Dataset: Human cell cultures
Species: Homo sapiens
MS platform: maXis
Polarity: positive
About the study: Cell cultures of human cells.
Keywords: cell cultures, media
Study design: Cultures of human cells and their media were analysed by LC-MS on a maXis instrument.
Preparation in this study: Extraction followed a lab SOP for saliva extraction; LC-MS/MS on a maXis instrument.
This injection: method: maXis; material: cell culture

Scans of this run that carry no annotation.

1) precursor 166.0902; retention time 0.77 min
103.054:6 120.082:100 121.085:7 166.088:92

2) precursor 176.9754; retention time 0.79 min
121.958:39 128.949:71 129.954:30 141.959:67 146.960:37 158.963:100 159.052:18 159.975:36

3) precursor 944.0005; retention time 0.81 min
324.039:9 327.178:11 346.079:11 389.936:9 391.916:7 413.915:3 414.049:2 414.155:2 509.942:3 580.067:8 581.137:8 598.748:5 647.753:8 709.975:9 724.168:6 724.883:12 760.974:5 842.808:17 905.175:11 914.418:3 943.994:100

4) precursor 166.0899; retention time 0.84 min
103.058:11 107.047:5 117.943:5 119.934:4 120.082:100 121.083:4 131.051:5 148.074:4 166.088:54

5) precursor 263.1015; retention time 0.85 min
136.074:62 137.036:77 144.053:100 149.089:74 202.114:49 212.109:81 245.042:52

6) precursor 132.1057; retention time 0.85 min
86.098:100 86.132:6 87.600:4 109.516:9 113.965:18

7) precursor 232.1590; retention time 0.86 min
85.029:15 105.934:22 173.076:13 196.126:16 197.121:8 217.111:12 230.096:13 232.157:100

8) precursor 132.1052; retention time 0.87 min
85.064:3 86.096:23 113.966:18 132.103:100

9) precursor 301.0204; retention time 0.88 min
134.023:13 168.083:17 185.081:15 186.090:12 186.102:11 195.105:14 204.100:15 206.756:5 221.059:100 221.120:13 222.057:17 223.053:24 223.099:14 225.775:8 246.117:4 256.020:10 265.040:6 265.185:15

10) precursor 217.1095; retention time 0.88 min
132.096:11 136.932:12 199.154:10 217.107:100

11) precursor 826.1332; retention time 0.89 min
188.071:16 203.054:4 205.097:30 227.905:3 248.911:4 248.932:3 253.993:4 269.931:5 289.944:4 309.964:3 310.006:4 414.966:3 475.987:6 477.985:6 540.002:14 622.031:100 623.034:18

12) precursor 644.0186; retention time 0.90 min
188.071:18 283.040:8 336.849:3 367.018:21 407.210:8 463.095:7 520.829:11 522.057:8 582.021:10 606.098:8 644.013:100

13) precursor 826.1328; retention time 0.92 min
118.076:3 146.065:5 188.070:31 205.097:35 228.974:3 248.922:4 272.944:3 281.063:3 393.976:6 413.970:3 415.971:6 455.984:4 475.984:5 476.017:4 540.011:6 622.027:100 623.028:14

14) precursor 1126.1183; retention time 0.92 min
188.072:50 189.072:5 205.097:100 206.103:7 922.005:26 922.991:7

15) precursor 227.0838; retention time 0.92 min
96.002:28 99.045:24 135.095:27 211.048:7 211.097:25 215.012:27 227.080:100

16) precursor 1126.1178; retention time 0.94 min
188.070:41 205.098:100 206.099:10 922.012:29 923.029:4

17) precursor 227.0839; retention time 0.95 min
145.920:96 203.931:100 210.262:17 211.056:100 211.121:68 219.155:25

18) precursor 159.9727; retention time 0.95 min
113.966:77 130.069:43 130.965:53 132.082:47 133.051:38 140.963:34 141.962:38 146.964:48 148.985:63 150.952:62 159.969:100

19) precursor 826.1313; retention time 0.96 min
188.075:14 205.097:30 228.909:4 289.941:3 476.000:5 622.029:100 623.028:14

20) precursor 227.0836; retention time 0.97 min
129.090:9 141.957:4 181.988:16 195.046:12 211.980:15 227.082:100

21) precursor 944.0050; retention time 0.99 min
188.066:31 227.075:15 228.080:8 249.063:14 319.015:7 388.891:8 441.976:12 447.848:16 469.129:14 476.928:8 494.982:13 525.286:4 533.112:6 543.043:10 578.013:8 614.284:14 616.815:4 622.027:9 636.825:13 672.063:8 699.968:10 744.250:7 795.891:6 836.969:18 872.007:12 884.847:15 890.003:11 943.994:100

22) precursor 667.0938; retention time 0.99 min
227.074:6 261.960:5 269.933:14 275.075:7 283.976:7 289.949:6 312.923:5 349.966:4 352.947:5 368.968:6 391.964:5 393.976:4 400.076:6 415.971:5 455.979:5 458.975:4 460.372:3 463.098:5 477.969:5 499.906:5 541.009:4 558.027:5 581.975:4 611.048:3 622.029:100 623.032:16 623.063:14

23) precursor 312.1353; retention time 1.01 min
85.034:5 86.060:8 98.062:4 101.023:5 114.041:6 142.082:6 145.021:5 160.044:100 161.049:7 162.058:5 169.068:4 176.092:48 177.098:8 180.090:6 186.085:6 204.103:7 205.092:5 217.061:8 221.108:3 222.033:4 222.137:4 229.096:6 245.142:5 246.118:15 259.127:7 263.146:13 292.142:5 302.121:4

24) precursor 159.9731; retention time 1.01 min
97.971:32 98.136:5 113.058:31 113.946:19 132.078:39 136.953:42 141.957:100 142.068:18 149.981:25 159.970:87

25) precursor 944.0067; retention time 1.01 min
188.067:19 227.079:23 228.084:12 249.059:42 299.001:24 306.987:16 429.054:17 442.792:28 466.117:30 470.119:13 476.092:12 523.102:16 532.028:17 554.880:23 582.304:22 590.785:20 650.184:10 693.511:8 696.197:19 701.758:10 705.547:9 769.139:14 820.979:10 831.942:14 851.122:16 875.046:20 876.978:18 944.010:100

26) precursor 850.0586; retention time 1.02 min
129.097:9 175.985:12 182.052:13 188.070:25 191.082:15 205.090:16 207.106:12 227.080:36 248.923:16 328.798:13 383.924:9 442.964:7 471.949:12 486.154:11 498.917:11 500.998:10 547.780:12 643.016:8 644.016:8 655.990:14 662.073:8 675.970:8 677.991:8 733.126:9 750.873:8 770.990:8 808.009:100 809.014:18

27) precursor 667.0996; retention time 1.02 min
227.077:10 227.933:6 228.103:7 228.918:6 263.149:8 268.983:7 290.013:11 316.035:9 331.960:6 346.925:6 391.986:7 393.984:9 413.971:7 414.965:9 429.093:10 460.988:6 464.087:7 476.002:14 477.990:7 486.090:4 496.857:7 540.005:18 557.987:8 558.036:9 622.039:100 622.116:6 622.401:8 623.039:9

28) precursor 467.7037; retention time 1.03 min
86.065:7 110.063:5 117.999:6 158.083:5 176.094:32 186.087:15 203.116:5 210.100:5 217.090:8 218.106:12 221.124:9 229.091:10 246.127:10 263.147:23 285.114:7 320.138:5 338.040:6 338.140:5 379.176:10 379.673:15 407.182:17 421.188:13 438.214:21 448.167:6 458.697:100 459.200:19 459.688:29 460.195:10

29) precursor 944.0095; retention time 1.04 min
176.037:53 188.081:65 227.077:68 249.060:100 409.007:59 431.178:42 432.169:16 489.907:62 550.209:56 570.051:63 582.277:62 700.949:33 712.148:42 732.747:40 770.949:49 819.865:27 863.014:21 929.055:31

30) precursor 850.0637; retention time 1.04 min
129.951:10 205.101:9 227.082:22 227.925:12 228.084:18 255.964:6 319.935:14 330.043:6 405.079:12 411.066:10 441.031:9 444.987:8 445.163:12 470.987:10 488.167:16 518.850:7 596.513:16 600.272:18 607.128:7 610.931:13 619.070:15 644.023:20 651.652:20 655.977:12 675.982:12 806.462:6 808.010:100 850.054:18
